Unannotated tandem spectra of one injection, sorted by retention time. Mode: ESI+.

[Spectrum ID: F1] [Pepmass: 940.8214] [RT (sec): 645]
- 158.9716 (15)
- 226.9508 (100)
- 227.9521 (15)
- 249.1626 (16)
- 281.9345 (12)
- 291.1582 (14)
- 336.9194 (16)
- 362.9257 (32)
- 430.9084 (38)
- 431.9185 (11)
- 447.8880 (12)
- 470.9119 (18)
- 498.8867 (11)
- 535.2560 (15)
- 537.9068 (15)
- 566.8832 (17)
- 569.3906 (13)
- 625.8497 (13)
- 683.1556 (17)
- 702.8604 (19)
- 738.8435 (15)
- 741.8359 (12)
- 770.8967 (15)
- 771.8564 (13)
- 772.8741 (14)
- 802.7915 (11)
- 838.8935 (14)
- 855.7715 (17)

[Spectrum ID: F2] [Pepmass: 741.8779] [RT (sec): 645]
- 158.9610 (25)
- 200.9512 (41)
- 204.9237 (16)
- 218.9268 (16)
- 226.9487 (100)
- 242.9149 (14)
- 259.9066 (13)
- 265.9630 (37)
- 266.9667 (14)
- 336.9255 (23)
- 362.9228 (22)
- 363.9468 (21)
- 380.9022 (14)
- 380.9721 (13)
- 401.9244 (15)
- 401.9581 (13)
- 404.9113 (14)
- 406.9606 (16)
- 420.8805 (13)
- 421.8896 (13)
- 430.8521 (13)
- 430.9132 (22)
- 434.8559 (13)
- 446.9082 (18)
- 448.9163 (14)
- 449.8993 (13)
- 472.8952 (23)
- 613.4993 (14)

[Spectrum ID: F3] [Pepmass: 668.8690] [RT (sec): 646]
- 132.9852 (11)
- 158.9612 (21)
- 226.9503 (100)
- 243.9475 (12)
- 258.9998 (12)
- 312.9104 (13)
- 336.9090 (14)
- 362.9258 (39)
- 363.1505 (12)
- 369.2133 (16)
- 393.2794 (12)
- 395.8925 (13)
- 396.8752 (12)
- 430.9115 (49)
- 431.9233 (14)
- 432.9166 (26)
- 464.8730 (15)
- 498.9014 (45)
- 522.8519 (11)
- 530.8367 (11)
- 531.7312 (11)
- 540.8751 (15)
- 566.8893 (18)
- 575.3096 (13)
- 630.3696 (17)
- 634.8718 (25)
- 634.9138 (11)
- 635.8428 (12)

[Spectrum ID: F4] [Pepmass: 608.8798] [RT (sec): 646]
- 106.9507 (11)
- 129.9888 (8)
- 130.9368 (8)
- 158.0123 (9)
- 158.9646 (8)
- 197.9661 (11)
- 200.9506 (100)
- 226.9501 (31)
- 237.1570 (10)
- 242.9197 (6)
- 242.9538 (6)
- 265.9575 (37)
- 268.9618 (8)
- 270.9761 (14)
- 271.9828 (7)
- 283.2632 (7)
- 336.9220 (22)
- 338.9467 (9)
- 365.1976 (10)
- 379.9217 (10)
- 404.9123 (7)
- 421.1425 (7)
- 435.2634 (7)
- 534.8426 (7)
- 543.4005 (6)
- 543.4423 (12)
- 547.8447 (8)
- 605.4133 (8)

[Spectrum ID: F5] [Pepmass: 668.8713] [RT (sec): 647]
- 158.9647 (39)
- 226.9519 (100)
- 243.9375 (14)
- 294.9388 (16)
- 297.1584 (21)
- 332.9236 (13)
- 338.9275 (17)
- 359.1670 (17)
- 362.9250 (69)
- 392.9351 (12)
- 397.2028 (14)
- 421.2843 (13)
- 430.9081 (57)
- 430.9631 (19)
- 432.9030 (14)
- 447.9212 (15)
- 461.0222 (13)
- 463.8811 (13)
- 465.2262 (16)
- 468.2678 (16)
- 471.9787 (19)
- 472.9044 (13)
- 489.8744 (15)
- 498.9038 (18)
- 525.9358 (14)
- 566.8929 (23)
- 629.3490 (15)
- 634.8627 (18)

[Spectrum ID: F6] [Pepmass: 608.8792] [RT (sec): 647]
- 90.9743 (16)
- 158.9636 (19)
- 200.9504 (100)
- 201.9698 (24)
- 202.9547 (14)
- 226.9510 (68)
- 227.1413 (17)
- 235.1318 (21)
- 243.9391 (14)
- 244.9138 (16)
- 265.9645 (25)
- 269.9901 (38)
- 270.9864 (32)
- 292.0789 (18)
- 294.1539 (14)
- 294.9292 (15)
- 302.2195 (19)
- 311.9352 (17)
- 325.3201 (19)
- 333.1524 (22)
- 336.9222 (32)
- 362.9305 (23)
- 378.9246 (17)
- 381.9629 (14)
- 406.0092 (16)
- 435.1668 (15)
- 518.1965 (14)
- 607.1660 (14)

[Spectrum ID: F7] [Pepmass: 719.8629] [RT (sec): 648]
- 150.1322 (12)
- 158.9605 (29)
- 200.9487 (13)
- 201.9656 (10)
- 226.9497 (100)
- 227.9565 (13)
- 242.9191 (11)
- 242.9594 (11)
- 243.9413 (26)
- 265.9608 (12)
- 291.1613 (14)
- 294.9395 (14)
- 295.9452 (14)
- 311.9375 (10)
- 320.8664 (11)
- 336.9293 (10)
- 362.2626 (11)
- 362.9239 (13)
- 366.2166 (10)
- 378.9099 (12)
- 444.2223 (12)
- 444.8475 (11)
- 446.8898 (11)
- 447.8911 (10)
- 489.0310 (10)
- 489.3568 (10)
- 494.5655 (12)
- 655.4460 (10)

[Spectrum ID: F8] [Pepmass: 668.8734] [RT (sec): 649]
- 158.9663 (18)
- 159.9692 (10)
- 202.9597 (11)
- 226.9521 (100)
- 227.9553 (16)
- 241.9740 (10)
- 243.9345 (11)
- 270.9755 (13)
- 294.9346 (17)
- 362.9247 (29)
- 369.2086 (10)
- 394.2816 (12)
- 394.8927 (10)
- 404.9114 (11)
- 410.2350 (10)
- 417.9619 (10)
- 430.9102 (26)
- 431.9099 (19)
- 466.2074 (10)
- 468.1215 (11)
- 498.8982 (13)
- 516.8792 (12)
- 564.8972 (12)
- 566.8879 (24)
- 568.9059 (11)
- 614.8157 (10)
- 634.8705 (11)
- 635.8615 (13)

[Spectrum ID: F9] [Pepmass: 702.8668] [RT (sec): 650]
- 137.0553 (2)
- 158.9644 (18)
- 160.9630 (3)
- 226.8063 (3)
- 226.9515 (100)
- 227.0083 (2)
- 227.9569 (5)
- 294.9394 (19)
- 294.9731 (3)
- 295.9393 (4)
- 317.2348 (2)
- 318.9382 (3)
- 362.9258 (52)
- 388.3147 (3)
- 430.9135 (11)
- 469.3035 (2)
- 497.1064 (2)
- 521.8743 (2)
- 634.8737 (2)
- 699.5944 (2)

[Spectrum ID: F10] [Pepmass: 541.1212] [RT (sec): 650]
- 129.9861 (7)
- 130.0094 (13)
- 132.9853 (9)
- 135.0037 (13)
- 136.0065 (8)
- 158.9613 (12)
- 159.9722 (10)
- 160.9655 (14)
- 167.0773 (8)
- 190.9380 (8)
- 199.0356 (9)
- 200.9518 (100)
- 216.9266 (9)
- 226.9529 (11)
- 230.9280 (10)
- 270.9632 (10)
- 315.1183 (7)
- 321.2455 (9)
- 330.8545 (7)
- 336.9275 (8)
- 399.8347 (11)
- 445.2689 (7)
- 472.0409 (7)
- 497.2795 (9)
- 506.7997 (10)
- 506.8490 (9)
- 539.2927 (10)
- 541.1193 (52)

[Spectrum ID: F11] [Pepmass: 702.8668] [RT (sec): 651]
- 158.9640 (10)
- 158.9870 (2)
- 226.9513 (100)
- 227.9565 (4)
- 228.9641 (2)
- 294.9424 (14)
- 295.1011 (2)
- 295.9476 (4)
- 362.9270 (32)
- 363.9317 (5)
- 420.8896 (2)
- 430.9096 (10)
- 431.9167 (4)
- 465.2166 (3)
- 496.8801 (2)
- 498.8987 (4)

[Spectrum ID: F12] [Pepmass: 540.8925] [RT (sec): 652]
- 129.9877 (33)
- 135.0034 (15)
- 158.9603 (15)
- 159.9672 (16)
- 197.9636 (18)
- 200.9524 (100)
- 226.9511 (47)
- 242.9291 (12)
- 243.9422 (41)
- 244.9745 (12)
- 265.9621 (16)
- 266.9662 (17)
- 270.0009 (13)
- 274.9548 (17)
- 288.8881 (10)
- 293.9911 (15)
- 311.1669 (8)
- 355.2076 (8)
- 402.9487 (9)
- 511.2764 (11)
- 538.6006 (11)

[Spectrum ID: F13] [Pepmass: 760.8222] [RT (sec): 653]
- 158.9838 (27)
- 197.9992 (15)
- 200.9709 (14)
- 216.9477 (17)
- 218.9355 (17)
- 226.9747 (100)
- 227.7842 (20)
- 285.9557 (14)
- 294.9695 (21)
- 336.9673 (24)
- 341.1442 (18)
- 352.9314 (43)
- 353.9443 (16)
- 354.9304 (15)
- 355.0910 (16)
- 362.9696 (49)
- 363.9440 (15)
- 364.9660 (14)
- 379.9530 (35)
- 404.9592 (19)
- 420.9228 (16)
- 422.9315 (38)
- 469.9651 (17)
- 472.9469 (20)
- 490.9298 (20)
- 592.9128 (18)
- 667.9064 (14)
- 690.9183 (14)

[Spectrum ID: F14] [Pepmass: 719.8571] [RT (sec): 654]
- 130.0018 (20)
- 158.9792 (33)
- 200.9677 (16)
- 226.9735 (100)
- 227.9842 (31)
- 232.9210 (16)
- 242.9538 (40)
- 243.9659 (19)
- 245.0019 (16)
- 265.9834 (18)
- 271.0129 (16)
- 294.9680 (20)
- 311.9566 (25)
- 337.2166 (18)
- 347.2902 (20)
- 362.9536 (22)
- 362.9769 (37)
- 376.9811 (16)
- 378.9560 (32)
- 393.3383 (16)
- 446.9271 (19)
- 447.9459 (16)
- 498.9706 (18)
- 514.9316 (25)
- 515.8011 (19)
- 532.9046 (18)
- 540.9411 (21)
- 544.9403 (19)

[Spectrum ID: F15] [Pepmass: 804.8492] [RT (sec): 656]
- 184.0708 (9)
- 226.9513 (100)
- 270.9631 (9)
- 294.9452 (13)
- 352.8970 (10)
- 362.9315 (37)
- 397.1172 (11)
- 430.9056 (27)
- 430.9197 (17)
- 444.9286 (9)
- 463.8739 (10)
- 464.2083 (10)
- 494.5867 (10)
- 507.1267 (10)
- 530.8607 (9)
- 532.8793 (12)
- 532.9574 (10)
- 537.9079 (8)
- 566.8987 (12)
- 567.8869 (8)
- 568.9597 (9)
- 598.9572 (11)
- 601.0876 (8)
- 605.8739 (9)
- 634.8839 (8)
- 702.8512 (17)
- 770.8604 (11)
- 771.8358 (9)

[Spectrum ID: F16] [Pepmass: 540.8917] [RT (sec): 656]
- 129.9867 (10)
- 130.0094 (8)
- 130.9915 (9)
- 132.9669 (9)
- 135.0010 (9)
- 140.9832 (13)
- 158.9614 (9)
- 161.0210 (7)
- 174.0793 (10)
- 193.1194 (10)
- 197.9700 (11)
- 200.9504 (100)
- 201.9558 (14)
- 226.9526 (48)
- 236.2997 (8)
- 243.9476 (16)
- 265.9600 (11)
- 266.9551 (10)
- 268.9684 (8)
- 270.9958 (7)
- 282.2794 (10)
- 309.1690 (10)
- 334.2696 (8)
- 335.0851 (9)
- 378.9114 (9)
- 378.9344 (12)
- 398.8920 (8)
- 539.3444 (9)

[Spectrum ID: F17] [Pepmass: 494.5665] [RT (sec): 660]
- 90.9785 (5)
- 156.1393 (5)
- 158.9611 (12)
- 204.0336 (3)
- 216.0659 (5)
- 216.9226 (4)
- 217.0500 (5)
- 226.9474 (5)
- 240.2630 (3)
- 242.2842 (5)
- 291.1592 (5)
- 294.2371 (5)
- 319.8028 (5)
- 343.2256 (4)
- 354.1024 (8)
- 357.1536 (6)
- 370.1170 (2)
- 450.1288 (5)
- 487.3139 (3)
- 488.7868 (3)
- 492.5692 (5)
- 494.5641 (100)

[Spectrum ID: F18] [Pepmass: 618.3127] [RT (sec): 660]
- 90.9762 (16)
- 135.0521 (20)
- 200.9509 (18)
- 222.0274 (19)
- 226.9521 (36)
- 238.9506 (15)
- 255.9824 (16)
- 265.9591 (46)
- 268.9655 (16)
- 288.1717 (17)
- 315.0573 (51)
- 333.0678 (53)
- 334.0596 (24)
- 335.0630 (24)
- 349.2357 (19)
- 362.9268 (16)
- 430.9072 (16)
- 469.9268 (16)
- 470.9394 (15)
- 504.8756 (18)
- 521.2222 (100)
- 522.2284 (74)
- 522.3523 (18)
- 523.2243 (54)
- 524.2573 (25)
- 562.2725 (15)
- 577.2924 (39)
- 603.1883 (16)

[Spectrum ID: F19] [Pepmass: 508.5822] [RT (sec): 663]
- 129.9795 (10)
- 158.9612 (12)
- 170.9578 (14)
- 179.0664 (11)
- 200.9573 (6)
- 226.9524 (12)
- 230.9213 (10)
- 237.1044 (13)
- 242.2807 (14)
- 242.9216 (14)
- 245.8312 (10)
- 256.2617 (20)
- 265.9654 (8)
- 270.3141 (11)
- 282.3155 (8)
- 284.3086 (14)
- 300.8960 (6)
- 303.1510 (11)
- 314.8843 (14)
- 372.1553 (8)
- 377.2481 (8)
- 407.2094 (9)
- 419.2813 (9)
- 438.2863 (12)
- 449.2787 (12)
- 505.1331 (10)
- 506.5498 (17)
- 508.5800 (100)

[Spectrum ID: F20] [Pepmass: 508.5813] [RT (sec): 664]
- 121.0558 (8)
- 140.9596 (7)
- 158.9601 (13)
- 174.9548 (6)
- 175.1259 (6)
- 186.0851 (7)
- 200.9493 (6)
- 217.9830 (7)
- 226.9620 (10)
- 234.9921 (11)
- 236.9333 (6)
- 242.2905 (5)
- 243.2983 (9)
- 243.9444 (6)
- 270.3115 (8)
- 365.1938 (5)
- 371.1624 (7)
- 371.2122 (7)
- 371.2659 (7)
- 373.2126 (8)
- 379.2461 (7)
- 381.1709 (6)
- 388.8323 (6)
- 433.3018 (6)
- 506.3067 (6)
- 506.4276 (5)
- 506.5605 (6)
- 508.5798 (100)

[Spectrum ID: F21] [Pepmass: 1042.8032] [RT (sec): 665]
- 158.9704 (15)
- 183.0661 (21)
- 226.9514 (53)
- 265.9594 (18)
- 362.9294 (72)
- 364.9337 (27)
- 383.1068 (15)
- 430.9142 (93)
- 432.9235 (20)
- 436.8787 (21)
- 498.9012 (69)
- 499.9098 (24)
- 566.8900 (56)
- 567.9026 (15)
- 568.9006 (15)
- 605.9608 (17)
- 633.5406 (15)
- 634.8728 (100)
- 634.9891 (19)
- 636.8754 (21)
- 702.8664 (70)
- 703.8494 (28)
- 762.7994 (20)
- 770.8490 (70)
- 771.8608 (28)
- 838.8544 (24)
- 856.7655 (19)
- 906.8522 (19)

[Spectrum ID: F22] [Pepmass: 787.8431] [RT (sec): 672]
- 134.9984 (15)
- 135.0516 (16)
- 150.1081 (16)
- 158.9675 (28)
- 226.9539 (100)
- 227.9620 (16)
- 242.9234 (15)
- 243.9404 (14)
- 265.9683 (30)
- 311.9254 (25)
- 336.9287 (28)
- 362.9303 (70)
- 375.9338 (20)
- 404.9323 (16)
- 420.8835 (17)
- 430.9163 (32)
- 446.8968 (15)
- 447.9046 (36)
- 472.9157 (16)
- 474.8972 (20)
- 514.8710 (14)
- 515.8984 (15)
- 530.8815 (15)
- 540.8998 (20)
- 556.8662 (18)
- 566.8955 (25)
- 660.7880 (15)
- 744.8443 (15)

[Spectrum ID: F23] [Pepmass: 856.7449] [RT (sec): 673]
- 106.9512 (11)
- 117.0910 (11)
- 226.9504 (67)
- 229.9954 (12)
- 263.0879 (11)
- 310.9015 (14)
- 336.9213 (13)
- 362.9267 (44)
- 378.9302 (12)
- 379.8993 (13)
- 379.9246 (10)
- 430.9100 (18)
- 431.9048 (11)
- 446.8929 (12)
- 447.9014 (26)
- 448.9149 (20)
- 471.9131 (11)
- 472.8980 (12)
- 514.8987 (16)
- 567.8946 (10)
- 583.8766 (15)
- 600.5391 (11)
- 608.8972 (10)
- 702.8713 (11)
- 731.8325 (11)
- 744.8977 (11)
- 809.8664 (13)
- 856.7388 (100)

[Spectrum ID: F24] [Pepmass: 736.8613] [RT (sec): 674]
- 158.9630 (41)
- 226.9507 (100)
- 227.9559 (17)
- 294.1382 (17)
- 294.9360 (44)
- 294.9819 (18)
- 296.9334 (16)
- 315.1576 (16)
- 362.9277 (67)
- 380.3522 (19)
- 394.8714 (15)
- 396.8799 (15)
- 401.9471 (16)
- 430.9138 (74)
- 430.9775 (19)
- 431.9161 (24)
- 437.1721 (16)
- 461.8794 (17)
- 469.9165 (15)
- 489.3502 (19)
- 498.9093 (43)
- 566.8893 (37)
- 598.8568 (18)
- 600.8592 (17)
- 623.3600 (15)
- 634.8760 (38)
- 702.8676 (17)
- 735.2801 (21)

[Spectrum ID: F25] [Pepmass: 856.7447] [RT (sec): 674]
- 158.9678 (73)
- 226.9510 (100)
- 268.9525 (16)
- 352.8938 (18)
- 362.9257 (55)
- 430.9088 (72)
- 430.9692 (16)
- 431.9324 (19)
- 432.3503 (20)
- 446.8751 (31)
- 446.9845 (17)
- 447.9032 (49)
- 469.1273 (18)
- 470.9265 (17)
- 487.2613 (17)
- 488.8705 (19)
- 489.2930 (17)
- 494.5457 (16)
- 498.8917 (19)
- 514.8563 (22)
- 537.8895 (17)
- 584.9263 (16)
- 600.5201 (17)
- 605.9091 (16)
- 654.3898 (18)
- 702.8704 (29)
- 780.8868 (16)
- 856.7437 (84)

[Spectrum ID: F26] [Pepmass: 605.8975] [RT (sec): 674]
- 129.9902 (15)
- 158.9629 (38)
- 174.9341 (10)
- 198.9656 (12)
- 200.9514 (100)
- 225.0745 (7)
- 226.9512 (67)
- 227.9529 (13)
- 231.0372 (11)
- 242.0494 (12)
- 243.9386 (13)
- 249.1603 (10)
- 265.9602 (35)
- 268.9656 (13)
- 294.9366 (12)
- 306.0142 (8)
- 366.9193 (16)
- 379.9176 (9)
- 388.8801 (10)
- 404.9309 (9)
- 405.9109 (9)
- 468.2226 (10)
- 482.3141 (10)
- 572.3502 (13)
- 603.3742 (11)
- 603.4133 (8)
- 604.2593 (9)
- 604.3181 (9)

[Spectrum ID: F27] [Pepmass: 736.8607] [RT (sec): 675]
- 123.9394 (20)
- 158.9614 (47)
- 226.9524 (83)
- 227.9660 (16)
- 294.9409 (46)
- 348.8901 (22)
- 354.9044 (18)
- 362.9249 (100)
- 363.9179 (16)
- 368.1977 (20)
- 393.2804 (15)
- 430.9123 (90)
- 431.9140 (17)
- 432.9134 (15)
- 463.8791 (17)
- 465.2230 (21)
- 466.0548 (16)
- 498.8914 (35)
- 501.9467 (19)
- 529.3350 (17)
- 529.8663 (15)
- 566.8876 (42)
- 567.8895 (22)
- 599.8452 (16)
- 634.8710 (51)
- 667.1024 (18)
- 702.8616 (18)
- 718.8598 (15)

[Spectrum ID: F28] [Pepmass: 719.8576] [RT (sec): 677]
- 158.9606 (12)
- 162.9361 (12)
- 197.9815 (12)
- 200.9522 (15)
- 226.9506 (100)
- 227.9529 (17)
- 242.9204 (25)
- 242.9644 (16)
- 243.9546 (14)
- 262.0745 (17)
- 291.2339 (12)
- 310.9090 (15)
- 311.9335 (29)
- 336.9366 (15)
- 337.9258 (13)
- 362.9262 (28)
- 375.9364 (13)
- 378.9108 (34)
- 394.9197 (14)
- 401.9336 (16)
- 404.9229 (17)
- 420.8819 (13)
- 443.9182 (12)
- 449.1286 (16)
- 469.9264 (12)
- 498.8986 (12)
- 566.8674 (16)
- 657.5090 (12)

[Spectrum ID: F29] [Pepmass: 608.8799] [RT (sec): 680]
- 133.9776 (8)
- 135.0023 (8)
- 158.9609 (8)
- 200.9537 (100)
- 201.9554 (6)
- 202.9735 (6)
- 225.0674 (8)
- 226.9538 (24)
- 227.9550 (7)
- 235.1287 (8)
- 265.9633 (22)
- 269.9674 (9)
- 270.9779 (13)
- 277.1729 (10)
- 290.9850 (6)
- 301.2111 (9)
- 336.9255 (14)
- 337.9433 (6)
- 344.2173 (7)
- 366.3241 (6)
- 369.2056 (7)
- 404.9124 (6)
- 430.9290 (8)
- 434.8776 (7)
- 539.8488 (6)
- 553.4075 (6)
- 605.4371 (7)
- 607.2424 (6)

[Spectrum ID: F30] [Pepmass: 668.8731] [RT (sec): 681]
- 129.9928 (12)
- 158.9641 (28)
- 176.9766 (15)
- 226.9229 (12)
- 226.9524 (100)
- 227.9464 (11)
- 270.9894 (15)
- 283.2702 (10)
- 294.9365 (19)
- 311.1251 (11)
- 326.9065 (14)
- 362.9292 (52)
- 364.9285 (10)
- 397.2412 (27)
- 401.9315 (12)
- 430.9207 (81)
- 454.9262 (10)
- 492.3892 (11)
- 495.5385 (12)
- 498.9001 (30)
- 500.9082 (11)
- 534.2237 (12)
- 566.8878 (19)
- 626.8898 (15)
- 634.8799 (16)
- 636.8652 (12)
- 649.8433 (15)
- 666.3796 (10)

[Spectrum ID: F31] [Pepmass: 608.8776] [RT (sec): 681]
- 129.9883 (13)
- 135.0127 (12)
- 158.9616 (12)
- 200.9553 (100)
- 202.9741 (13)
- 226.9548 (28)
- 227.2468 (12)
- 265.9641 (37)
- 266.9695 (11)
- 268.9445 (12)
- 270.9716 (19)
- 271.9797 (12)
- 311.9225 (13)
- 336.9260 (68)
- 361.1630 (11)
- 362.9376 (18)
- 383.1716 (11)
- 430.9279 (13)
- 445.0853 (13)
- 447.8800 (11)
- 469.9374 (11)
- 472.9055 (18)
- 475.9679 (13)
- 540.9236 (12)
- 542.8787 (11)
- 581.1075 (16)
- 583.8742 (12)
- 606.4008 (13)

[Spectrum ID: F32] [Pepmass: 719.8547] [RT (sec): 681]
- 135.0027 (12)
- 158.9681 (37)
- 174.9376 (17)
- 200.9615 (14)
- 226.9541 (100)
- 236.8873 (15)
- 242.9490 (16)
- 243.9427 (17)
- 265.9643 (25)
- 266.9844 (22)
- 310.9302 (14)
- 311.9401 (11)
- 329.2650 (12)
- 336.9392 (19)
- 360.9399 (11)
- 362.9334 (39)
- 378.9080 (18)
- 379.9760 (12)
- 394.8980 (15)
- 447.9029 (13)
- 468.8911 (12)
- 470.9317 (14)
- 493.4010 (13)
- 498.8801 (13)
- 515.7926 (19)
- 526.9395 (17)
- 582.9272 (12)
- 583.3117 (15)

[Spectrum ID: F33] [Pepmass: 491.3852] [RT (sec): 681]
- 107.9629 (35)
- 140.9590 (31)
- 148.9396 (28)
- 158.9653 (57)
- 162.9405 (26)
- 191.0641 (30)
- 200.9518 (17)
- 216.9194 (22)
- 219.1008 (21)
- 226.9510 (100)
- 228.9722 (26)
- 248.9432 (28)
- 284.9240 (32)
- 287.7865 (29)
- 289.1115 (24)
- 311.2761 (34)
- 338.8925 (21)
- 344.1038 (13)
- 353.2642 (15)
- 355.1557 (9)
- 375.2039 (28)
- 376.3073 (27)
- 423.2457 (25)
- 473.3187 (17)
- 489.3600 (27)
- 489.4128 (19)

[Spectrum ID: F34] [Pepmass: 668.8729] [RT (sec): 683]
- 129.9838 (10)
- 158.9643 (30)
- 159.9617 (10)
- 200.9576 (12)
- 226.9541 (100)
- 228.9696 (14)
- 230.9370 (10)
- 268.9719 (14)
- 290.1413 (10)
- 294.9417 (27)
- 362.9290 (90)
- 363.9343 (19)
- 364.9135 (13)
- 430.9169 (39)
- 431.9290 (10)
- 452.8404 (15)
- 489.4087 (10)
- 498.9136 (43)
- 502.9024 (10)
- 531.0135 (11)
- 532.8654 (12)
- 533.4658 (10)
- 534.2884 (11)
- 566.8925 (18)
- 598.0010 (11)
- 634.8792 (10)
- 638.8862 (11)
- 640.1393 (10)

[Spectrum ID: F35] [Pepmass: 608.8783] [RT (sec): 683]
- 197.9782 (11)
- 200.9548 (69)
- 201.9576 (14)
- 218.9242 (10)
- 226.9513 (82)
- 265.9595 (36)
- 266.9749 (11)
- 267.9774 (12)
- 268.9593 (13)
- 270.9829 (11)
- 308.9911 (12)
- 336.9311 (100)
- 337.9400 (12)
- 338.9952 (12)
- 362.9307 (28)
- 363.9333 (26)
- 379.9026 (12)
- 404.9188 (52)
- 406.9306 (11)
- 430.9176 (18)
- 469.9176 (15)
- 498.9204 (24)
- 511.9176 (11)
- 534.3114 (10)
- 546.3391 (10)
- 566.8945 (14)
- 605.4606 (11)
- 606.3620 (18)

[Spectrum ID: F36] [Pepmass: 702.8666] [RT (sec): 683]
- 90.9755 (4)
- 120.9914 (2)
- 158.9659 (11)
- 226.9530 (100)
- 227.9577 (6)
- 228.9600 (3)
- 294.9418 (12)
- 362.9301 (31)
- 363.9365 (3)
- 430.9153 (13)
- 431.9185 (3)
- 498.9026 (5)
- 566.8962 (3)

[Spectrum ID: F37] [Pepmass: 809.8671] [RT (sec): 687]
- 106.9512 (16)
- 150.1254 (29)
- 158.9616 (27)
- 200.9545 (17)
- 226.9527 (100)
- 228.9529 (16)
- 235.1373 (17)
- 265.9610 (52)
- 291.1881 (18)
- 311.2991 (16)
- 333.9542 (18)
- 336.9246 (40)
- 362.9258 (42)
- 401.9342 (29)
- 404.9163 (16)
- 430.9195 (17)
- 441.1493 (16)
- 451.9447 (18)
- 469.9145 (16)
- 471.3181 (17)
- 472.8957 (26)
- 498.8985 (21)
- 514.8819 (17)
- 536.2238 (20)
- 540.9035 (19)
- 566.8966 (18)
- 573.8495 (18)
- 651.8772 (20)

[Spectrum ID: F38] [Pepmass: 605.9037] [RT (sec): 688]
- 108.9507 (9)
- 129.9856 (20)
- 158.9652 (34)
- 197.9780 (13)
- 200.9498 (100)
- 201.9558 (10)
- 226.9507 (40)
- 230.0712 (11)
- 233.1086 (9)
- 235.0176 (11)
- 242.9193 (8)
- 243.9456 (10)
- 265.9618 (28)
- 294.9301 (10)
- 305.1558 (14)
- 310.9366 (8)
- 334.9628 (10)
- 336.7974 (8)
- 336.9359 (17)
- 343.2304 (8)
- 362.9226 (8)
- 362.9462 (10)
- 366.9123 (12)
- 379.9149 (8)
- 393.3090 (8)
- 434.9086 (11)
- 488.8235 (9)
- 566.3022 (12)

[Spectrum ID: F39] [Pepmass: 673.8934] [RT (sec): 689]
- 158.9625 (16)
- 197.9747 (25)
- 198.9803 (14)
- 200.9533 (47)
- 226.9501 (100)
- 227.9536 (15)
- 242.9209 (13)
- 265.9598 (34)
- 267.9685 (15)
- 294.9263 (13)
- 299.0437 (16)
- 302.1456 (11)
- 319.1920 (11)
- 333.9510 (12)
- 336.9284 (24)
- 362.9324 (16)
- 373.1145 (12)
- 379.9149 (11)
- 391.9052 (13)
- 403.8777 (12)
- 420.8742 (13)
- 430.9099 (14)
- 434.8961 (11)
- 455.2877 (12)
- 469.9296 (11)
- 522.8271 (12)
- 556.8698 (13)
- 605.4407 (12)

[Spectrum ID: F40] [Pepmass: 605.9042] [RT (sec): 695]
- 129.9875 (36)
- 159.9660 (16)
- 200.9527 (100)
- 226.9531 (63)
- 235.1315 (17)
- 242.9264 (13)
- 243.9404 (15)
- 249.1841 (13)
- 264.9355 (14)
- 265.9644 (85)
- 268.9381 (15)
- 268.9642 (19)
- 285.0102 (16)
- 294.9361 (24)
- 302.9154 (13)
- 311.0147 (15)
- 336.9298 (35)
- 362.9380 (13)
- 392.9240 (15)
- 404.9216 (16)
- 423.2032 (19)
- 430.9310 (15)
- 451.9918 (22)
- 469.1997 (19)
- 491.1957 (17)
- 603.5389 (14)
- 603.5661 (17)
- 604.0533 (13)

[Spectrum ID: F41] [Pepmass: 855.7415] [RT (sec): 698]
- 95.0850 (12)
- 200.9539 (12)
- 226.9561 (24)
- 242.9267 (13)
- 258.0262 (12)
- 294.9430 (22)
- 310.9054 (13)
- 362.9295 (16)
- 364.9234 (13)
- 379.9188 (21)
- 430.9147 (52)
- 446.8894 (18)
- 447.8996 (34)
- 448.9060 (13)
- 529.8929 (12)
- 566.8803 (19)
- 566.9084 (18)
- 573.4769 (17)
- 578.5320 (14)
- 583.8800 (11)
- 585.8695 (13)
- 599.4979 (13)
- 605.8823 (12)
- 667.8834 (14)
- 744.8358 (13)
- 802.8171 (12)
- 853.2211 (15)
- 855.7532 (100)

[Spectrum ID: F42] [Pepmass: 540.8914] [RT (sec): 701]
- 129.9842 (17)
- 135.0017 (14)
- 158.9670 (15)
- 159.1258 (9)
- 181.0894 (14)
- 193.0899 (13)
- 197.9744 (17)
- 200.9521 (100)
- 201.1168 (9)
- 202.9584 (11)
- 226.9522 (39)
- 228.9493 (4)
- 252.8882 (10)
- 265.9635 (11)
- 270.9841 (9)
- 336.9217 (5)
- 471.3385 (13)
- 484.3284 (11)
- 538.2336 (9)
- 539.3271 (13)

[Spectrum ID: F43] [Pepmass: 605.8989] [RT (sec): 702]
- 129.9869 (26)
- 139.0393 (20)
- 158.9629 (30)
- 197.9788 (31)
- 198.9585 (18)
- 200.9534 (87)
- 226.9516 (100)
- 235.1224 (18)
- 240.0982 (15)
- 242.9264 (20)
- 243.9367 (15)
- 263.1310 (17)
- 264.9308 (15)
- 265.9605 (42)
- 266.9900 (23)
- 267.9664 (21)
- 294.9430 (25)
- 305.1780 (14)
- 311.9354 (23)
- 336.9287 (16)
- 340.0169 (14)
- 351.1862 (19)
- 362.9392 (15)
- 378.8621 (14)
- 403.9235 (15)
- 411.1875 (15)
- 559.2134 (14)
- 603.5350 (25)

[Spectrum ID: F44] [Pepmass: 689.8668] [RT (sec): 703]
- 129.8676 (18)
- 129.9908 (22)
- 158.9681 (25)
- 226.9537 (100)
- 227.9606 (16)
- 265.9666 (35)
- 265.9926 (14)
- 284.9212 (16)
- 336.9347 (23)
- 352.9014 (30)
- 375.2565 (15)
- 401.9463 (15)
- 404.9200 (19)
- 420.8748 (21)
- 420.8987 (16)
- 430.9041 (30)
- 451.3617 (18)
- 472.9148 (28)
- 484.2996 (13)
- 499.9101 (13)
- 506.3875 (16)
- 534.4564 (15)
- 570.8461 (16)
- 595.8008 (15)
- 631.4352 (16)
- 667.7856 (19)
- 687.3724 (16)
- 687.5797 (15)

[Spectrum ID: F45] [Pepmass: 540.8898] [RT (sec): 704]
- 129.9895 (21)
- 135.0047 (20)
- 158.9671 (13)
- 159.9638 (13)
- 188.9786 (18)
- 200.9539 (100)
- 201.9612 (22)
- 226.9555 (33)
- 242.9354 (22)
- 247.0997 (14)
- 265.9659 (35)
- 266.9839 (19)
- 270.9789 (13)
- 276.9875 (13)
- 289.1548 (16)
- 295.1417 (15)
- 300.1512 (15)
- 307.9556 (17)
- 310.9279 (19)
- 336.9198 (14)
- 339.1555 (17)
- 389.2957 (18)
- 402.2259 (17)
- 422.1277 (17)
- 471.2719 (15)
- 483.2760 (16)
- 538.4720 (14)
- 539.3011 (17)

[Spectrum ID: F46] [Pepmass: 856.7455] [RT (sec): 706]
- 200.9538 (18)
- 226.9516 (100)
- 265.9622 (31)
- 270.9752 (15)
- 294.9463 (15)
- 362.9266 (59)
- 369.3236 (15)
- 378.8982 (23)
- 379.0091 (15)
- 379.9251 (17)
- 381.2946 (19)
- 404.8918 (15)
- 406.9655 (23)
- 430.9172 (16)
- 447.9085 (30)
- 448.9124 (16)
- 481.2341 (16)
- 498.9018 (29)
- 518.8368 (16)
- 538.9236 (16)
- 566.8823 (15)
- 582.8647 (16)
- 608.8561 (18)
- 651.8765 (15)
- 673.9193 (15)
- 679.1216 (16)
- 854.4156 (15)
- 856.7511 (94)

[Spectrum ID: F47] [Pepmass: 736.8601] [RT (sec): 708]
- 106.9536 (10)
- 158.9680 (21)
- 226.9535 (100)
- 227.9483 (13)
- 294.9424 (12)
- 362.9275 (66)
- 368.8876 (12)
- 378.8850 (11)
- 381.3177 (14)
- 420.8806 (13)
- 430.9168 (30)
- 431.9243 (21)
- 461.8908 (10)
- 465.2073 (11)
- 466.2166 (12)
- 493.0938 (10)
- 495.5672 (10)
- 498.9005 (34)
- 526.9872 (10)
- 530.8644 (13)
- 566.8940 (53)
- 604.3659 (11)
- 634.8751 (24)
- 702.8708 (11)
- 702.9307 (12)
- 703.8848 (12)
- 705.8768 (12)
- 734.5564 (10)

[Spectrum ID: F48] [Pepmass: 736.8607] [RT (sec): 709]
- 90.9872 (12)
- 158.9796 (28)
- 216.9454 (12)
- 226.9726 (100)
- 227.9800 (10)
- 228.9893 (12)
- 259.1668 (9)
- 294.9655 (21)
- 295.9792 (13)
- 360.3404 (10)
- 362.9625 (43)
- 363.9696 (15)
- 393.9429 (10)
- 404.9491 (10)
- 430.9604 (26)
- 431.9550 (12)
- 447.9549 (20)
- 462.9350 (11)
- 463.2520 (9)
- 467.0895 (10)
- 498.9381 (35)
- 499.9556 (16)
- 507.2045 (10)
- 515.9355 (10)
- 566.9443 (32)
- 602.6518 (11)
- 634.9390 (20)
- 702.9324 (19)

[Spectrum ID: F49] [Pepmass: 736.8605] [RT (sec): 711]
- 158.9769 (25)
- 226.9700 (100)
- 227.9689 (26)
- 266.0001 (15)
- 333.9713 (19)
- 352.9428 (12)
- 362.2576 (15)
- 362.9596 (33)
- 364.9749 (12)
- 430.9600 (75)
- 433.9773 (15)
- 435.2066 (12)
- 463.9666 (17)
- 472.9696 (15)
- 498.9481 (20)
- 499.0651 (15)
- 500.9431 (12)
- 540.9237 (12)
- 566.9473 (44)
- 566.9995 (12)
- 600.4538 (13)
- 601.2344 (14)
- 628.5292 (13)
- 634.9429 (27)
- 635.9482 (15)
- 658.3793 (16)
- 702.9131 (27)
- 733.8946 (12)

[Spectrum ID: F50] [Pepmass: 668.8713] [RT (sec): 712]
- 158.9602 (22)
- 200.9470 (10)
- 219.1134 (14)
- 226.9511 (100)
- 227.9516 (12)
- 243.9389 (12)
- 264.9662 (12)
- 294.9374 (13)
- 336.9319 (12)
- 362.9272 (57)
- 395.9214 (15)
- 430.9111 (52)
- 431.9272 (24)
- 432.9202 (12)
- 438.1802 (15)
- 446.8773 (11)
- 462.8855 (11)
- 464.8633 (16)
- 465.2049 (19)
- 472.9201 (11)
- 498.9002 (42)
- 532.8807 (11)
- 553.3427 (15)
- 566.8884 (20)
- 634.8749 (48)
- 665.5051 (11)
- 665.5616 (15)
- 666.2755 (14)

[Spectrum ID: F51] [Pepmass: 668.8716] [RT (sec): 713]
- 150.1280 (7)
- 158.9589 (15)
- 226.9501 (100)
- 260.8934 (8)
- 265.9549 (8)
- 294.9393 (26)
- 362.9229 (28)
- 363.9316 (9)
- 404.9131 (11)
- 422.8972 (8)
- 430.9119 (24)
- 431.9269 (16)
- 432.9302 (8)
- 465.2043 (7)
- 473.9069 (8)
- 498.9003 (28)
- 499.8949 (16)
- 553.3608 (7)
- 566.8845 (18)
- 567.8692 (9)
- 568.8893 (8)
- 609.4070 (9)
- 628.3837 (7)
- 634.8723 (16)
- 638.8489 (6)
- 665.5045 (7)
- 666.4546 (8)
- 666.7680 (11)

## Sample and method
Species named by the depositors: Scleractinia
Acquired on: maXis
Preparation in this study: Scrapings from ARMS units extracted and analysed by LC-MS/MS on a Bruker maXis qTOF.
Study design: Scrapings from autonomous reef monitoring structures (ARMS) deployed around Papua New Guinea along a known pH gradient were profiled by LC-MS. The study aims to relate the metabolomes of the reef communities to the pH gradient.
Material: ARMS unit scrapings
Setting: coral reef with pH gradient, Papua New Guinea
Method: maXis qTOF LC-MS
Data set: Papua New Guinea pH gradient ARMS
MassIVE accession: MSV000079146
